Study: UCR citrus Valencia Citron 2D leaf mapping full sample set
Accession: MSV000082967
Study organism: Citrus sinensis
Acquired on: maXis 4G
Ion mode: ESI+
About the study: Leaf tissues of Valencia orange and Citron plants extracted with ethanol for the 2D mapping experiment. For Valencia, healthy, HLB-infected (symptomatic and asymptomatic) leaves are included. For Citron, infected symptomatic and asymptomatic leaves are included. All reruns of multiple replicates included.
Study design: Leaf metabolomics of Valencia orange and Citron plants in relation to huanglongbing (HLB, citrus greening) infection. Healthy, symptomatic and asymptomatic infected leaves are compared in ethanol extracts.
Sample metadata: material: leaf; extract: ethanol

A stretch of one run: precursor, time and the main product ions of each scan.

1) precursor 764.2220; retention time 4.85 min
mz,intensity
395.1107,100
396.1121,15
365.0627,10
380.0872,5
578.1608,5
371.0603,2
386.0940,2
366.0626,2
377.0751,1
578.6642,1

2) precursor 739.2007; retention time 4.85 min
mz,intensity
395.1082,100
365.1004,39
396.1102,28
365.0663,9
395.0504,8
373.1267,7
371.0603,5
309.3070,4
366.0877,4
679.6897,4

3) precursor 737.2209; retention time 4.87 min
mz,intensity
395.1093,100
365.0963,39
396.1160,23
380.0882,12
335.0524,7
366.1112,6
406.1173,4
373.1458,4
309.2252,4
407.1242,4

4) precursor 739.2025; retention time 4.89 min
mz,intensity
395.1071,100
396.1121,24
365.1036,20
397.1221,7
365.0661,7
366.1059,3
385.0137,3
670.0252,3
340.0114,3
351.1548,3

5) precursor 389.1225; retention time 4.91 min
mz,intensity
389.1216,100
359.0742,43
327.0498,20
360.0861,18
173.0169,15
330.0814,15
345.1029,12
374.1064,12
177.0535,10
188.0725,9

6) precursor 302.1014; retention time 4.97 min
mz,intensity
302.1046,100
272.0565,45
269.0644,22
287.0805,21
244.0540,12
268.0620,12
226.0481,9
149.0115,9
278.1255,9
222.0550,8

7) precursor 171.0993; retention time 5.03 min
mz,intensity
171.0996,100
115.0427,12
165.0066,10
150.0635,5

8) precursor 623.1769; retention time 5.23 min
mz,intensity
401.0707,100
416.0959,26
386.0510,15
409.0800,13
402.0712,12
417.0937,11
593.6290,10
219.0422,9
371.0569,9
407.0926,9

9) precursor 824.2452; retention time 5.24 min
mz,intensity
425.1211,100
395.0741,22
426.1247,13
410.0971,10
623.1806,6
396.0787,5
623.6813,3
624.1810,3
416.0969,2
401.0712,2

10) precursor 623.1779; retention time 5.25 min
mz,intensity
623.1806,100
416.0913,41
426.1086,17
478.0181,16
125.0392,15
308.0081,15
393.0758,15
419.1463,15
438.1209,15
177.0517,14

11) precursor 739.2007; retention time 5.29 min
mz,intensity
365.1019,100
336.0556,22
367.1028,16
639.2022,16
397.0547,15
457.4575,15
269.9264,14
359.0517,13
564.1453,13
179.1254,13

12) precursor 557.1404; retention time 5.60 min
mz,intensity
359.1137,100
451.0984,33
433.0828,23
360.1192,19
357.0244,16
343.0809,13
238.9914,13
373.0709,12
419.0540,12
326.0758,12

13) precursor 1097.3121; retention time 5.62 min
mz,intensity
381.0935,100
382.0969,26
379.2439,17
739.1991,10
359.1114,6
381.0484,5
383.0963,4
557.1384,4
380.2381,3
422.1184,3

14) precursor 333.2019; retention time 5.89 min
mz,intensity
333.2050,100
323.1400,26
324.1498,17
234.1911,12
119.0808,11
102.0896,10
203.9375,10
241.1429,10
95.0131,9
195.0750,9

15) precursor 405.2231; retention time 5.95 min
mz,intensity
405.2245,100
347.0798,34
375.0725,29
376.0762,22
332.0583,20
373.0944,11
357.0771,11
348.0787,11
265.1753,10
304.0561,10

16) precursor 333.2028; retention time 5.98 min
mz,intensity
333.2037,100
323.1418,11
324.1538,6
250.1559,3
307.1294,3
149.0605,3
301.1224,2
227.1182,2
331.1986,2
121.0575,2

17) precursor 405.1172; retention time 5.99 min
mz,intensity
405.1208,100
375.0728,42
347.0753,39
357.0601,27
332.0520,17
329.0561,14
198.0155,12
98.9737,11
278.0254,11
276.9760,10

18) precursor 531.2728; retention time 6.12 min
mz,intensity
119.0845,100
263.1282,18
531.2729,14
133.0661,11
120.0899,10
135.0792,7
397.1987,4
134.0672,4
111.0415,4
411.1841,3

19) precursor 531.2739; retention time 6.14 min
mz,intensity
119.0844,100
120.0891,16
531.2751,16
263.1278,13
133.0649,12
135.0808,6
397.1963,6
113.0560,3
129.0535,3
261.1131,2

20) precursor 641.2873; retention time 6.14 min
mz,intensity
434.1881,100
434.6871,91
435.1896,31
367.1483,23
119.0837,22
166.0393,20
233.0803,19
175.0455,19
300.1109,18
144.0269,12

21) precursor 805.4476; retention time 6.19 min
mz,intensity
437.1910,100
438.2195,21
391.2455,12
115.9598,10
532.4732,10
716.3351,10
438.1849,9
439.1926,9
441.8421,9
453.1705,9

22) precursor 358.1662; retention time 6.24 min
mz,intensity
358.1644,100
156.0382,11
119.0834,10
149.0104,7
285.0764,7
343.9947,7
336.2397,6
232.0795,5
335.2656,5
193.1172,5

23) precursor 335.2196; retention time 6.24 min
mz,intensity
335.2199,100
123.1221,12
84.9572,8
259.2170,8
317.2127,6
219.0459,5
171.0868,4
291.1938,4
228.1205,4
225.0051,3

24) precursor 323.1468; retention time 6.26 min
mz,intensity
323.1458,100
147.0535,30
123.1189,10
308.9012,8
143.0937,8
148.0316,7
270.0126,7
105.0365,7
142.0821,7
149.0936,7

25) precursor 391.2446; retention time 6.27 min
mz,intensity
391.2453,100
389.1257,15
351.2592,5
365.1115,5
119.0851,4
152.9909,3
366.1354,3
173.1149,3
222.1803,3
371.2241,3

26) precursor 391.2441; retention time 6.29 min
mz,intensity
391.2447,100
389.1246,35
197.0856,7
359.0803,6
312.1245,6
336.9092,6
300.1422,6
273.0929,5
199.0501,5
295.1379,5

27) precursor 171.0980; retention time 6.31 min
mz,intensity
171.0972,100
150.0150,12
111.0562,10
131.9343,10
161.8918,9
132.0401,8
148.0197,4

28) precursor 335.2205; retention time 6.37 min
mz,intensity
335.2188,100
111.1171,5
279.0812,4
111.0796,4
177.0724,4
258.0851,4
180.0430,4
230.0567,4
232.1148,3
261.8290,3

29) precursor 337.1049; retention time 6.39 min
mz,intensity
337.1072,100
335.2175,96
158.1154,7
240.0562,7
271.0796,7
162.0167,7
255.9321,7
197.9573,6
243.9707,6
243.0961,6

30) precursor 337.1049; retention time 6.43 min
mz,intensity
337.1039,100
335.2202,16
202.0926,8
317.3143,7
212.0319,7
302.0789,6
219.1717,6
121.0995,5
283.9078,5
292.9022,5

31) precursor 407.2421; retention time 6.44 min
mz,intensity
407.2394,100
361.1958,65
281.1385,24
233.0263,16
183.0689,15
294.9441,15
316.3685,13
389.2192,13
271.3116,12
356.0496,11

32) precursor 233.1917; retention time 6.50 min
mz,intensity
233.1898,100
217.1620,14
86.9755,9
209.9620,8
201.1284,8
118.0830,6
170.9450,6
192.9471,6
218.1595,6

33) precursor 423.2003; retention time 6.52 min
mz,intensity
423.1985,100
419.3187,16
256.0249,14
270.9404,12
336.9149,12
345.9565,12
399.1250,12
141.0877,11
401.9259,10
133.0941,10

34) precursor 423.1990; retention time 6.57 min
mz,intensity
423.2003,100
421.1926,11
402.1482,6
283.1125,5
305.1552,5
360.7780,5
382.2975,5
328.2681,5
221.0803,5
290.0313,5

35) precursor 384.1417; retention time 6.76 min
mz,intensity
384.1429,100
286.0754,27
287.0733,17
259.0775,14
125.0634,13
87.0449,12
208.1275,11
185.0980,10
258.0486,10
221.8713,9

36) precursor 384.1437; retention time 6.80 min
mz,intensity
384.1458,100
258.0763,22
286.0668,13
258.0242,9
202.1068,9
121.0581,8
154.0439,8
206.9718,8
281.1423,7
203.1074,7

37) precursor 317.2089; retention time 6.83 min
mz,intensity
317.2119,100
299.2005,16
165.0733,16
214.9652,12
222.0191,11
163.0043,11
315.1917,11
149.0596,10
181.1219,10
149.0100,8

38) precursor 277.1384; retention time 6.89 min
mz,intensity
277.1389,100
156.0339,41
149.0155,21
130.9999,18
275.2028,18
190.9663,14
259.0255,13
132.0067,12
177.0164,11
121.0985,10

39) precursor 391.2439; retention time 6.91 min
mz,intensity
391.2440,100
217.0899,11
367.1803,9
327.0540,7
140.9987,7
332.1840,6
359.0792,6
303.8895,5
359.0298,5
356.0871,5

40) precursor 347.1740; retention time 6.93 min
mz,intensity
347.1740,100
311.0614,17
279.0374,14
266.1450,13
266.8707,13
331.2280,13
158.9970,12
99.0844,12
130.9932,11
149.0091,10

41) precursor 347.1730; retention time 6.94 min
mz,intensity
347.1732,100
158.9958,24
143.0221,13
156.0460,13
275.1522,12
337.0544,9
132.0245,9
345.1655,8
91.0342,7
297.0352,7

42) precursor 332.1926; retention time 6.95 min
mz,intensity
313.1785,100
332.1928,85
99.9866,64
268.0916,58
177.0865,51
265.0182,51
246.1542,49
262.1288,45
312.9428,40
81.0687,35

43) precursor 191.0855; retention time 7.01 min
mz,intensity
191.0845,100
189.0685,16
161.9980,9
164.0816,9
135.1115,9
107.9333,7
148.9990,7
169.9892,7
165.0702,5

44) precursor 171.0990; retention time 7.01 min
mz,intensity
171.0981,100
153.0957,11
150.0174,8
99.0779,6
151.9493,4

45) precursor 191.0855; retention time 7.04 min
mz,intensity
191.0830,100
167.9559,9
135.0407,7
152.0646,7
150.0599,4

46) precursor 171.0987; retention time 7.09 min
mz,intensity
171.0986,100
123.0455,16
133.0607,9
131.9283,7

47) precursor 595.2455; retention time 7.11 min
mz,intensity
595.2408,100
300.9909,30
240.9661,27
282.9784,26
124.9926,20
375.0311,19
295.1978,19
313.1924,13
140.9841,12
199.1105,12

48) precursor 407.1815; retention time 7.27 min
mz,intensity
407.1840,100
307.0877,14
199.0343,13
391.9215,9
382.2587,9
112.0819,7
307.1745,7
172.8777,6
332.0507,6
276.0460,5

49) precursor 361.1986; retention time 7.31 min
mz,intensity
361.2012,100
305.1352,13
329.3693,9
151.0698,9
253.9468,9
359.2112,8
139.0148,7
328.7215,7
220.9774,7
317.2156,6

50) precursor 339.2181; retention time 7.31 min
mz,intensity
209.1184,100
237.1137,64
337.1082,37
111.0425,23
283.1527,19
319.1633,17
337.1791,16
238.1191,15
163.1091,14
237.0649,13

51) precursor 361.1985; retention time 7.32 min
mz,intensity
361.1997,100
298.9576,18
256.0947,11
234.0862,8
263.0750,7
163.1143,7
267.0016,7
301.2003,7
157.0167,6
295.0210,5

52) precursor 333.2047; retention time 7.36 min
mz,intensity
333.2052,100
315.1891,16
316.2037,7
261.2137,7
233.0271,7
247.1556,7
181.0873,6
161.1077,6
263.1430,6
316.8647,6

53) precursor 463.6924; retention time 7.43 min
mz,intensity
463.6925,100
130.0485,45
335.2560,33
426.1781,14
273.0988,11
455.1907,11
336.2585,11
84.0448,10
431.1792,9
296.1321,9

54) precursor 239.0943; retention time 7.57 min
mz,intensity
239.0954,100
224.0718,17
221.0885,16
206.1229,12
85.0994,11
233.0725,11
165.0904,10
229.9237,10
200.1002,9
178.1267,9

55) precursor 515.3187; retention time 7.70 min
mz,intensity
515.3199,100
512.3853,25
312.2881,21
513.2680,15
513.4018,14
450.1609,12
313.2899,11
512.3179,10
123.1113,10
137.0340,10

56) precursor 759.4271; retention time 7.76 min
mz,intensity
759.4287,100
535.2916,13
265.1147,12
317.2069,12
133.9691,10
289.0277,10
443.2173,10
288.9792,9
379.1836,9
462.0883,9

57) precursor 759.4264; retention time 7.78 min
mz,intensity
759.4267,100
465.2051,13
465.7160,7
535.2771,7
267.0323,6
580.8983,6
234.9407,5
595.2113,5
131.0800,5
303.1660,5

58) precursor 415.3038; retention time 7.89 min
mz,intensity
415.3033,100
313.1577,10
123.0822,9
263.0713,8
297.1441,7
209.0840,7
158.9364,7
239.1825,6
207.0753,6
181.0582,5

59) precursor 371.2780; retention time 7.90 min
mz,intensity
292.1060,100
234.0263,78
254.0788,68
196.0903,61
369.2350,61
369.7405,61
334.2979,56
282.0067,54
125.0942,46
346.9477,39

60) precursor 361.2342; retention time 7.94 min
mz,intensity
359.2177,100
338.1125,12
296.9258,8
83.0857,8
299.0617,6
293.1816,5

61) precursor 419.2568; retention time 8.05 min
mz,intensity
183.0407,100
237.2229,33
155.0098,27
419.2527,13
184.0468,12
332.1008,5
98.9856,5
332.7315,5
211.1133,4
308.1273,4

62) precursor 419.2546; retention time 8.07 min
mz,intensity
183.0423,100
155.0055,17
237.2218,17
184.0392,12
98.9829,10
365.1718,8
157.0988,7
376.3138,7
356.1833,7
184.0678,7

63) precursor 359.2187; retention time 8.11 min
mz,intensity
183.0437,100
166.9559,56
223.1409,54
357.2010,46
123.1140,43
337.2766,39
85.1019,38
225.1251,38
251.1977,38
356.7563,37

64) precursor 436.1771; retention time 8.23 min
mz,intensity
436.1779,100
311.2610,36
340.1153,16
406.1328,16
254.0442,16
310.1054,16
91.0534,15
411.0571,14
238.2204,14
252.0637,14

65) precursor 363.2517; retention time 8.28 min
mz,intensity
363.2483,100
137.0971,11
317.0085,11
352.2340,10
155.0767,9
123.1259,8
287.1103,5
288.0023,4

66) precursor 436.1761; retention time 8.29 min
mz,intensity
436.1787,100
317.1761,14
364.2181,11
335.1928,11
98.9817,11
168.0367,10
397.1900,9
133.1062,9
371.0964,9
416.9714,9

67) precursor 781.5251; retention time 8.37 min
mz,intensity
781.5280,100
278.8449,5
483.2475,5
285.0957,4
179.1019,4
313.2844,4
109.1098,4
295.3636,4
129.0550,4
361.1011,4

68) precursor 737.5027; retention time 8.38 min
mz,intensity
737.5016,100
123.1117,3
95.0870,2
597.4778,2
707.8383,2
732.6306,2
399.1706,2
440.7271,2
651.8035,2
728.3354,2

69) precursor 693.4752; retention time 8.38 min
mz,intensity
693.4744,100
387.2145,2
398.1970,2
178.1286,2
360.2148,2
539.1122,2
354.1496,1
681.3185,1
244.9508,1
250.1529,1

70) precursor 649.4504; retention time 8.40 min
mz,intensity
649.4519,100
84.0816,1
251.1267,1
600.9756,1
646.7565,1
631.2742,1
218.9912,1
629.2706,1
331.1593,1
508.2578,1

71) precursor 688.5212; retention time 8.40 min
mz,intensity
688.5179,100
671.4973,84
133.0878,72
182.1039,44
474.0388,34
162.0690,30
264.1522,30
450.6975,29
89.0597,28
257.2409,28

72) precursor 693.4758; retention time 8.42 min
mz,intensity
693.4778,100
83.0229,11
317.1769,9
307.1483,9
413.1026,9
191.0714,8
477.2186,7
273.1830,7
393.0434,7
654.4968,7

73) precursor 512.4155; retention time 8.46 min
mz,intensity
495.3842,100
512.4194,91
89.0616,24
133.0836,23
177.1117,23
496.3967,22
451.3962,19
497.3956,17
85.0969,13
117.0862,13

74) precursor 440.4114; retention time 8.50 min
mz,intensity
313.2728,100
440.4075,52
183.0421,41
340.3279,15
283.2632,12
314.2805,11
300.2874,10
155.0108,9
284.2569,8
285.1151,8

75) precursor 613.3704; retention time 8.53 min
mz,intensity
613.3712,100
483.2422,16
334.2222,9
300.1279,8
351.0168,8
125.0018,8
441.6693,7
299.0221,7
294.9628,6
429.2001,6

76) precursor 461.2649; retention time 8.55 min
mz,intensity
461.2673,100
338.2753,16
149.0095,14
260.1588,12
173.0911,9
337.3104,9
97.1033,8
353.2954,8
148.9869,8
127.0140,7

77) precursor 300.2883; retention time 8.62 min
mz,intensity
300.2879,100
93.0703,21
273.9995,20
282.2734,19
291.2418,19
151.1154,18
222.1428,15
297.2603,15
261.0639,14
192.9679,14

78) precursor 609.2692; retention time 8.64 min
mz,intensity
609.2679,100
419.1817,12
546.6810,12
444.1857,10
446.1959,10
520.2566,9
591.2357,9
579.2823,8
519.2520,8
521.2177,8

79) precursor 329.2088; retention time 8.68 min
mz,intensity
329.2054,100
200.8629,14
327.3931,13
142.9953,10
173.1314,7
307.2006,7
164.9644,7
327.2305,7
316.0938,7
177.0587,6

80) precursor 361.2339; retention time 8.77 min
mz,intensity
361.2333,100
197.1239,7
284.2685,7
359.1098,7
320.2322,6
355.2134,6
251.0622,6
323.0984,6
301.0286,5
337.1927,5

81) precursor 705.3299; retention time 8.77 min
mz,intensity
608.2648,100
609.2712,23
447.2151,17
535.2285,14
475.2116,14
702.4694,8
608.3315,8
251.1304,7
287.1575,7
461.2433,6

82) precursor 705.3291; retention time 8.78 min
mz,intensity
608.2657,100
609.2661,41
475.2147,32
447.2183,22
535.2365,19
607.2566,15
536.2394,14
705.3271,12
610.2676,9
476.2099,8

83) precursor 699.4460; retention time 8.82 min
mz,intensity
699.4469,100
345.2301,19
697.4255,18
333.2072,16
480.2440,12
382.9538,12
217.0736,11
650.2512,11
186.9470,11
333.1745,10

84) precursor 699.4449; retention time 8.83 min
mz,intensity
699.4433,100
333.2169,13
363.1544,11
608.2657,9
227.1178,8
697.4265,8
367.3865,7
317.2004,6
345.2334,6
389.2331,6

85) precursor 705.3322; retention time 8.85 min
mz,intensity
608.2626,100
609.2664,39
475.2151,15
610.2656,8
535.2349,7
447.2179,6
705.3256,5
549.2407,4
548.2394,4
550.2547,3

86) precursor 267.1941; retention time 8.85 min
mz,intensity
267.1937,100
124.0482,9
212.1457,8
227.9560,8
239.9726,7
227.9356,4

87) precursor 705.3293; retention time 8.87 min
mz,intensity
608.2619,100
609.2661,32
475.2164,27
535.2328,23
476.2086,19
447.2200,18
607.2529,13
610.2636,13
503.2075,11
433.1985,9

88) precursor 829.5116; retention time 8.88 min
mz,intensity
829.5032,100
441.2677,20
328.8595,14
265.8974,13
608.2602,12
313.1467,12
243.0822,11
503.1724,11
302.0879,10
756.0852,10

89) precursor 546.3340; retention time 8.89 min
mz,intensity
487.3025,100
263.0455,98
375.1640,70
488.3004,63
431.2379,50
319.1090,45
509.2674,30
320.1132,26
264.0564,22
376.1356,20

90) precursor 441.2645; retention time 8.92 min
mz,intensity
441.2654,100
337.2077,34
313.2734,34
393.2294,28
273.0783,23
321.2147,17
338.2087,13
191.1103,13
355.2103,13
137.0576,12

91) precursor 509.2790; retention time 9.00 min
mz,intensity
509.2825,100
279.2328,20
507.2674,18
95.0813,14
141.0877,14
313.2090,14
316.1317,13
279.1837,13
297.1259,12
121.0980,11

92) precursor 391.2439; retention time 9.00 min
mz,intensity
391.2449,100
303.1887,14
95.0505,5
98.9754,4
301.0602,4
164.0803,4
389.1288,4
312.0785,4
330.1871,4
323.1991,4

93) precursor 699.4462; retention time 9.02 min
mz,intensity
699.4449,100
697.4207,20
389.2249,14
608.2592,8
333.2002,7
317.1768,6
279.1334,5
335.1850,5
255.1743,5
409.1943,5

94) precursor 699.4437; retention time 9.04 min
mz,intensity
699.4450,100
697.4313,18
389.2291,13
608.2640,13
390.2276,12
333.2101,9
81.0712,8
696.2918,8
475.2069,8
197.0022,7

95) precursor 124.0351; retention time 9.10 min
mz,intensity
124.0346,100
96.0461,36

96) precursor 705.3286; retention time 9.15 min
mz,intensity
608.2628,100
609.2588,40
535.2249,10
702.4612,9
475.2157,9
274.1372,8
447.2248,7
607.2519,7
460.1793,6
313.0866,5

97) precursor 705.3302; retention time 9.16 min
mz,intensity
608.2617,100
609.2740,57
608.3022,27
535.2328,22
475.2426,20
549.2566,17
225.1454,17
548.2418,17
475.2108,16
607.2606,15

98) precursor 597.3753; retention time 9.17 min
mz,intensity
597.3740,100
373.2314,15
211.0281,6
282.1876,6
459.2399,5
486.7228,5
303.1552,5
249.0903,5
375.1822,4
502.2448,4

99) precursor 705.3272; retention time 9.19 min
mz,intensity
608.2636,100
609.2695,21
535.2388,18
702.4766,11
536.2403,9
448.2201,9
314.0796,8
475.2106,8
608.1914,8
387.1254,8

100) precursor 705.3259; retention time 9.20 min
mz,intensity
608.2644,100
609.2596,22
475.2126,20
535.2239,14
433.2032,12
549.2483,11
536.2295,9
476.2030,8
504.2103,7
703.4833,7

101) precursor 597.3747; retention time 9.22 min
mz,intensity
597.3790,100
487.0596,11
453.2292,11
130.0499,9
379.1736,8
423.2201,8
270.9813,7
304.1668,7
314.2753,7
163.0698,7

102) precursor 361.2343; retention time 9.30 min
mz,intensity
361.2336,100
343.2241,30
293.6907,15
306.9337,9
246.1852,8
251.1354,7
105.0418,7
273.0665,6
282.1943,5
117.0686,5

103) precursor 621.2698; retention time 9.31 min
mz,intensity
621.2685,100
521.2551,11
547.2336,10
474.2022,6
594.2765,5
475.2163,5
549.2512,4
501.2315,4
593.2714,4
461.2037,3

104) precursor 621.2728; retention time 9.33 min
mz,intensity
621.2722,100
593.2830,12
549.2628,11
547.2318,11
594.2903,9
434.2464,9
462.2299,8
432.2022,8
577.0057,7
476.2069,7

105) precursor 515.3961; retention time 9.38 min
mz,intensity
350.2574,100
350.7621,45
231.1419,14
351.2651,14
313.2031,12
331.2128,9
387.2414,9
295.1906,8
149.0142,7
313.2731,6

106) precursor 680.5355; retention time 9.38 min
mz,intensity
353.2666,100
350.2594,21
354.2687,17
350.7600,12
515.8945,6
515.3932,6
231.1423,5
313.2030,3
331.2111,3
516.4020,2

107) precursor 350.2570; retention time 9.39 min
mz,intensity
350.2577,100
112.0291,25
313.2740,24
231.1417,21
313.2040,20
331.2072,20
233.1406,18
89.0685,17
223.0439,17
240.1514,17

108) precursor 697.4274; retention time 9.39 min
mz,intensity
697.4297,100
333.2002,15
331.1912,12
519.4076,10
387.2102,9
389.2359,8
364.2915,6
377.2388,6
143.9610,5
600.3657,5

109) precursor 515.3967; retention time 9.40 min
mz,intensity
350.2589,100
350.7612,32
359.2600,12
351.2650,11
313.2045,9
387.2430,8
405.2519,8
331.2163,7
359.7650,7
295.1935,7

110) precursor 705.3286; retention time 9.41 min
mz,intensity
608.2642,100
609.2624,28
535.2349,25
475.2079,23
447.2147,9
610.2675,8
549.2454,7
503.1989,7
432.1934,6
536.2264,6

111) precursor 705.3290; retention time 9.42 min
mz,intensity
608.2620,100
609.2673,40
535.2396,19
475.2159,18
476.2262,13
610.2697,11
703.4733,9
507.2395,8
503.2131,6
536.2347,6

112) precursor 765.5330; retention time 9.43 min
mz,intensity
765.5326,100
665.9995,2
553.2373,2
715.3145,1
763.4529,1
173.1174,1
761.5733,1
218.9823,1
394.1967,1
455.1483,1

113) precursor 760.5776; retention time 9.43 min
mz,intensity
760.5771,100
743.5682,30
89.0556,25
268.0820,17
369.2297,17
481.3611,17
177.1034,16
272.2675,16
80.9367,15
521.3438,15

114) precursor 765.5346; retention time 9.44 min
mz,intensity
765.5333,100
683.3296,5
107.0530,4
762.5836,4
286.9171,4
154.9578,4
179.1599,4
269.1027,4
668.2734,4
751.5258,3

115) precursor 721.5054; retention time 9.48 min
mz,intensity
721.5024,100
541.3856,11
717.5555,4
281.1732,3
335.2579,3
435.2370,3
119.0930,3
333.0557,2
337.2684,2
513.1649,2

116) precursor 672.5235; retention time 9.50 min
mz,intensity
672.5321,100
655.5019,36
241.2523,25
89.0599,23
133.0855,23
175.1014,22
177.1128,21
265.1653,19
656.5134,16
633.4654,13

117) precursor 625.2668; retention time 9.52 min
mz,intensity
625.2653,100
611.4753,46
133.0882,33
521.2542,30
465.2287,27
451.2288,27
538.2549,26
565.2462,24
89.0557,22
407.2159,21

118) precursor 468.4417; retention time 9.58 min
mz,intensity
368.3466,100
311.2896,74
253.1260,32
328.3197,32
399.7986,28
394.3778,25
102.0946,24
425.0202,23
387.1801,23
177.0514,22
